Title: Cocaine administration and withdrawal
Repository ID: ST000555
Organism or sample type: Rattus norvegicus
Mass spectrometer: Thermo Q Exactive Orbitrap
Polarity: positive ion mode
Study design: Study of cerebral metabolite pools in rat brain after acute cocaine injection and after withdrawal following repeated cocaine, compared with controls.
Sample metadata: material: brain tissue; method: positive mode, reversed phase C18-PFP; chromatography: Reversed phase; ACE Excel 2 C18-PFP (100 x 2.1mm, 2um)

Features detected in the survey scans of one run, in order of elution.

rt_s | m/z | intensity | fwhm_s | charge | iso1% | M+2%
178 | 876.1 | 4.2e4 | 2 | - | - | -
178 | 671.6 | 3.4e4 | 3 | - | - | -
178 | 994.9 | 3.4e4 | 2 | - | - | -
178 | 734.1 | 3.3e4 | 5 | - | - | -
178 | 604.5 | 3.0e4 | 2 | - | - | -
179 | 656.9 | 1.2e5 | 2 | - | - | -
179 | 875.4 | 1.0e5 | 2 | - | - | -
179 | 610.4 | 1.0e5 | 2 | - | - | -
179 | 652.0 | 8.7e4 | 2 | - | - | -
179 | 627.1 | 7.6e4 | 2 | - | - | -
179 | 724.8 | 7.6e4 | 3 | - | - | -
179 | 697.4 | 7.1e4 | 2 | - | - | -
179 | 874.6 | 7.0e4 | 2 | - | - | -
179 | 815.9 | 6.3e4 | 3 | - | - | -
179 | 672.7 | 6.0e4 | 3 | - | - | -
179 | 973.8 | 5.9e4 | 4 | 1 | 34 | -
179 | 845.2 | 5.4e4 | 4 | - | - | -
179 | 870.7 | 4.9e4 | 3 | 1 | 69 | -
179 | 775.8 | 4.1e4 | 6 | - | - | -
179 | 836.6 | 4.1e4 | 4 | - | - | -
179 | 631.4 | 4.1e4 | 6 | - | - | -
179 | 250.0 | 4.0e4 | 2 | - | - | -
179 | 440.3 | 3.9e4 | 2 | - | - | -
179 | 870.0 | 3.4e4 | 6 | - | - | -
179 | 669.2 | 3.1e4 | 3 | - | - | -
179 | 205.2 | 2.9e4 | 4 | - | - | -
179 | 884.4 | 2.9e4 | 5 | - | - | -
179 | 651.5 | 1.2e5 | 3 | - | - | -
179 | 233.1 | 9.8e4 | 2 | - | - | -
179 | 696.0 | 9.2e4 | 2 | - | - | -
179 | 210.0 | 6.2e4 | 5 | - | - | -
179 | 444.7 | 5.2e4 | 4 | - | - | -
179 | 659.6 | 5.0e4 | 2 | - | - | -
179 | 698.9 | 4.6e4 | 4 | - | - | -
179 | 608.0 | 4.4e4 | 2 | - | - | -
179 | 927.2 | 3.9e4 | 5 | 1 | 50 | -
179 | 82.9 | 3.6e4 | 22 | - | - | -
179 | 904.6 | 3.5e4 | 4 | - | - | -
179 | 882.0 | 3.4e4 | 6 | - | - | -
179 | 869.1 | 3.4e4 | 3 | - | - | -
179 | 703.3 | 3.1e4 | 3 | - | - | -
179 | 885.3 | 3.1e4 | 5 | - | - | -
179 | 643.4 | 3.0e4 | 4 | - | - | -
179 | 566.1 | 2.8e4 | 2 | - | - | -
180 | 722.0 | 9.6e4 | 2 | - | - | -
180 | 615.4 | 8.0e4 | 2 | - | - | -
180 | 603.0 | 5.5e4 | 4 | - | - | -
180 | 609.9 | 5.4e4 | 7 | - | - | -
180 | 582.4 | 4.9e4 | 2 | - | - | -
180 | 516.5 | 3.0e4 | 3 | - | - | -
180 | 843.0 | 9.4e4 | 6 | 1 | 34 | -
180 | 689.9 | 5.9e4 | 6 | - | - | -
180 | 653.7 | 5.7e4 | 2 | - | - | -
180 | 729.7 | 4.8e4 | 5 | - | - | -
180 | 969.4 | 4.8e4 | 4 | - | - | -
180 | 209.1 | 3.9e4 | 4 | - | - | -
180 | 512.7 | 3.5e4 | 4 | - | - | -
180 | 742.4 | 3.3e4 | 6 | - | - | -
180 | 692.5 | 3.3e4 | 5 | - | - | -
180 | 917.0 | 3.2e4 | 7 | - | - | -
180 | 533.9 | 3.1e4 | 4 | - | - | -
180 | 637.2 | 7.2e4 | 4 | - | - | -
180 | 788.7 | 5.4e4 | 3 | - | - | -
180 | 801.8 | 5.0e4 | 4 | - | - | -
180 | 544.8 | 3.9e4 | 3 | - | - | -
180 | 698.4 | 3.3e4 | 5 | - | - | -
180 | 556.9 | 3.1e4 | 2 | - | - | -
180 | 580.4 | 3.1e4 | 3 | - | - | -
180 | 705.1 | 2.9e4 | 6 | - | - | -
181 | 660.8 | 8.1e4 | 3 | - | - | -
181 | 597.9 | 6.8e4 | 4 | - | - | -
181 | 656.2 | 6.4e4 | 3 | - | - | -
181 | 814.7 | 6.1e4 | 3 | - | - | -
181 | 728.9 | 6.1e4 | 2 | - | - | -
181 | 634.0 | 5.4e4 | 2 | - | - | -
181 | 262.1 | 3.9e4 | 2 | - | - | -
181 | 747.1 | 3.7e4 | 4 | - | - | -
181 | 243.3 | 3.2e4 | 2 | - | - | -
181 | 687.7 | 2.9e4 | 4 | - | - | -
181 | 793.2 | 1.2e5 | 4 | - | - | -
181 | 279.1 | 9.0e4 | 2 | - | - | -
181 | 811.8 | 8.2e4 | 6 | - | - | -
181 | 639.1 | 7.8e4 | 3 | - | - | -
181 | 636.7 | 7.3e4 | 4 | - | - | -
181 | 280.2 | 7.1e4 | 2 | 1 | 28 | -
181 | 905.0 | 7.1e4 | 2 | - | - | -
181 | 635.2 | 6.9e4 | 2 | - | - | -
181 | 813.0 | 6.9e4 | 2 | - | - | -
181 | 612.0 | 6.3e4 | 3 | - | - | -
181 | 630.5 | 5.3e4 | 2 | - | - | -
181 | 657.4 | 5.2e4 | 7 | 1 | 66 | -
181 | 559.4 | 5.1e4 | 4 | 1 | 45 | -
181 | 583.4 | 4.0e4 | 5 | - | - | -
181 | 802.4 | 3.9e4 | 4 | 1 | 82 | -
181 | 248.2 | 3.8e4 | 1 | - | - | -
181 | 162.1 | 3.8e4 | 10 | - | - | -
181 | 880.1 | 3.5e4 | 2 | - | - | -
181 | 947.8 | 3.4e4 | 2 | - | - | -
181 | 725.7 | 3.3e4 | 6 | - | - | -
181 | 564.0 | 3.1e4 | 5 | - | - | -
